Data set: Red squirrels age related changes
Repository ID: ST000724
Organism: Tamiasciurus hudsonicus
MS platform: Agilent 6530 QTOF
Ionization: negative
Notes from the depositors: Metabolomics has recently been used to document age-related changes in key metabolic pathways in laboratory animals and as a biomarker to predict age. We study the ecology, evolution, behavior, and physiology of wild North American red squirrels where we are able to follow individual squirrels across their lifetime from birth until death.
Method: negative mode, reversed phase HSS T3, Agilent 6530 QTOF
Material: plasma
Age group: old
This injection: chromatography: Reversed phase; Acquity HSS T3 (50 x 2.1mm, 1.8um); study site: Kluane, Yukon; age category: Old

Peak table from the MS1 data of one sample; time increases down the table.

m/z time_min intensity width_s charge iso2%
792.576 22.28 4.3e3 3 1 -
511.296 22.28 2.6e3 6 - -
834.583 22.28 2.5e3 2 - -
626.278 22.29 9.4e3 6 1 13
409.276 22.29 8.2e3 3 1 -
487.293 22.29 7.0e3 4 1 -
445.177 22.29 2.1e3 3 - -
426.172 22.29 2.0e3 4 1 -
629.517 22.29 1.8e3 4 1 -
344.084 22.30 2.6e3 4 - -
271.228 22.32 9.3e3 3 1 -
947.611 22.32 1.2e4 3 1 18
645.490 22.32 2.9e3 3 1 -
380.276 22.32 1.7e3 7 - -
295.228 22.33 8.9e3 6 1 -
794.537 22.33 6.4e3 3 1 -
631.476 22.33 3.5e3 3 1 24
467.335 22.33 2.9e3 2 - -
389.269 22.33 2.8e3 5 1 -
323.258 22.33 2.4e3 5 - -
520.267 22.33 2.1e3 4 - -
973.626 22.34 5.6e3 3 1 27
343.188 22.34 3.3e3 2 - -
806.502 22.34 2.6e3 8 1 28
413.271 22.34 2.5e3 3 1 -
822.585 22.34 2.4e3 3 - -
770.531 22.34 1.8e3 4 - -
512.336 22.34 1.7e3 2 - -
997.628 22.35 5.6e3 3 1 -
598.292 22.35 2.9e3 5 - -
800.512 22.35 1.8e3 5 1 -
546.285 22.35 1.8e3 3 - -
676.299 22.36 6.7e3 4 1 -
325.274 22.36 3.7e3 5 1 -
319.190 22.37 6.3e3 3 1 -
460.285 22.37 5.7e3 3 - -
423.311 22.37 5.1e3 4 - -
380.131 22.37 4.0e3 3 - -
662.278 22.37 3.7e3 4 1 -
648.307 22.37 3.2e3 3 - -
570.286 22.37 2.7e3 2 1 -
597.490 22.37 2.5e3 3 - -
583.474 22.37 2.4e3 3 - -
796.545 22.37 2.2e3 4 - -
424.157 22.37 2.0e3 4 - -
856.517 22.37 2.0e3 4 - -
313.266 22.37 1.9e3 6 - -
850.526 22.37 1.9e3 4 1 -
351.127 22.37 1.8e3 3 - -
578.345 22.37 5.3e3 3 1 -
583.470 22.37 1.8e3 5 - -
682.335 22.38 7.3e3 3 - -
447.309 22.38 3.1e3 6 - -
409.304 22.38 2.6e3 3 1 -
174.956 22.38 2.6e3 5 - -
365.266 22.38 2.1e3 5 - -
700.294 22.38 2.1e3 2 1 -
686.278 22.38 2.0e3 3 1 -
750.322 22.38 1.9e3 2 - -
599.319 22.38 1.7e3 3 - -
672.305 22.38 1.7e3 2 - -
550.351 22.39 1.0e4 3 - -
367.244 22.39 5.4e3 3 - -
341.269 22.39 4.8e3 3 - -
381.261 22.39 4.6e3 4 1 41
241.217 22.39 3.7e3 4 1 -
313.169 22.39 2.3e3 6 - -
433.296 22.39 2.0e3 4 - -
369.246 22.39 1.9e3 3 - -
551.359 22.40 9.6e3 3 1 -
239.201 22.40 6.6e3 3 1 -
451.310 22.40 6.2e3 3 - -
594.283 22.40 3.7e3 3 1 -
373.166 22.40 3.2e3 10 1 -
163.897 22.40 1.6e3 5 - -
473.362 22.41 3.6e3 3 1 -
173.927 22.41 2.9e3 10 - -
696.303 22.41 2.2e3 6 1 -
505.347 22.41 1.7e3 5 - -
652.293 22.42 9.0e3 6 1 15
638.277 22.42 5.8e3 7 - -
826.527 22.42 4.9e3 6 1 23
463.300 22.42 3.7e3 3 1 -
506.326 22.43 9.1e3 5 1 -
400.213 22.44 8.9e3 3 1 -
481.310 22.44 2.8e3 3 - -
421.204 22.44 1.9e3 3 - -
385.239 22.45 1.0e4 3 1 -
546.286 22.45 9.6e3 3 - -
906.589 22.45 3.3e3 3 1 22
957.597 22.45 3.3e3 3 1 -
639.280 22.45 2.8e3 5 - -
714.278 22.45 1.8e3 6 - -
635.339 22.46 8.2e3 6 - -
321.238 22.46 4.9e3 5 - -
129.936 22.46 2.7e3 9 - -
578.221 22.46 2.7e3 4 - -
946.671 22.46 2.3e3 3 1 -
297.242 22.47 7.1e3 5 1 -
593.358 22.47 5.1e3 3 - -
624.309 22.47 5.0e3 4 1 -
702.321 22.47 4.7e3 7 1 -
301.218 22.47 4.6e3 4 - -
832.518 22.47 3.5e3 7 1 -
467.334 22.47 3.4e3 7 - -
987.642 22.47 3.0e3 3 1 24
437.325 22.47 2.3e3 6 - -
692.297 22.47 1.7e3 4 - -
297.244 22.47 7.3e3 3 1 -
339.217 22.47 4.5e3 3 1 -
299.256 22.47 2.5e3 9 - -
792.574 22.47 2.5e3 3 1 -
354.150 22.47 2.1e3 4 - -
535.365 22.47 1.9e3 3 - -
119.907 22.47 1.7e3 3 - -
593.275 22.48 8.8e3 7 - -
504.309 22.48 3.2e3 3 - -
626.295 22.48 2.4e3 4 - -
435.310 22.48 2.3e3 15 - -
457.288 22.48 2.2e3 6 1 -
524.336 22.49 1.1e4 3 1 -
748.550 22.49 5.8e3 2 1 -
375.134 22.49 4.3e3 3 1 33
400.157 22.49 4.0e3 4 - -
143.107 22.49 3.2e3 3 - -
357.148 22.49 2.8e3 3 - -
514.308 22.49 2.4e3 3 - -
414.137 22.49 2.2e3 4 - -
816.537 22.49 1.9e3 3 - -
520.271 22.49 1.8e3 9 - -
382.262 22.49 1.6e3 6 - -
327.127 22.50 1.0e4 3 - -
582.356 22.50 6.4e3 3 1 -
273.207 22.50 6.2e3 3 - -
538.334 22.50 5.7e3 3 - -
573.491 22.50 5.4e3 3 1 13
356.130 22.50 5.2e3 3 - -
346.101 22.50 5.1e3 3 1 38
559.475 22.50 4.6e3 3 1 -
379.273 22.50 4.5e3 13 - -
477.389 22.50 4.4e3 3 - -
606.335 22.50 3.7e3 3 - -
539.345 22.50 3.0e3 3 - -
607.347 22.50 2.2e3 3 - -
383.260 22.50 2.2e3 5 - -
596.336 22.50 2.1e3 3 - -
365.105 22.50 1.9e3 3 - -
736.549 22.51 5.5e3 3 1 -
804.534 22.51 1.8e3 3 1 -
862.578 22.52 5.7e3 2 - -
640.294 22.52 5.5e3 4 1 17
626.280 22.52 4.7e3 3 1 -
528.309 22.52 4.7e3 2 1 -
690.323 22.52 4.6e3 3 - -
912.630 22.52 1.6e3 3 1 -
415.286 22.52 7.4e3 3 1 -
468.219 22.52 3.6e3 3 - -
494.325 22.52 3.2e3 3 1 -
820.521 22.52 3.1e3 3 1 -
482.197 22.52 2.5e3 3 - -
975.643 22.52 2.4e3 3 1 -
443.199 22.52 1.8e3 3 - -
403.308 22.53 4.9e3 3 1 43
413.334 22.53 4.2e3 3 - -
301.217 22.54 6.6e3 3 1 -
439.340 22.54 4.0e3 4 1 -
660.351 22.55 8.9e3 3 1 -
516.323 22.55 3.8e3 3 - -
406.146 22.55 3.5e3 8 - -
854.551 22.55 1.7e3 3 - -
786.565 22.56 8.1e3 3 1 -
437.326 22.56 5.1e3 8 - -
438.307 22.56 4.9e3 4 - -
459.310 22.56 3.4e3 5 - -
664.294 22.56 2.7e3 3 - -
650.327 22.56 2.6e3 4 - -
441.322 22.56 2.5e3 4 1 -
468.340 22.56 2.1e3 5 - -
325.273 22.56 1.8e3 5 - -
758.570 22.57 5.3e3 3 1 -
465.322 22.57 4.0e3 6 - -
798.565 22.57 3.2e3 4 1 -
812.580 22.57 2.3e3 4 1 -
413.193 22.57 1.1e4 4 1 -
144.923 22.57 1.1e4 10 1 -
381.261 22.57 9.9e3 8 1 36
134.893 22.57 5.7e3 4 - -
265.217 22.57 4.9e3 4 1 -
403.162 22.57 4.4e3 3 1 -
945.618 22.57 3.7e3 3 1 -
713.402 22.57 3.6e3 3 - -
647.340 22.57 3.3e3 2 1 78
692.412 22.57 3.2e3 3 1 -
128.950 22.57 2.4e3 8 - -
422.143 22.57 2.4e3 3 1 -
440.143 22.57 2.3e3 3 - -
375.151 22.57 2.2e3 3 - -
481.182 22.57 2.1e3 7 - -
487.313 22.57 2.1e3 3 - -
98.939 22.57 2.1e3 6 - -
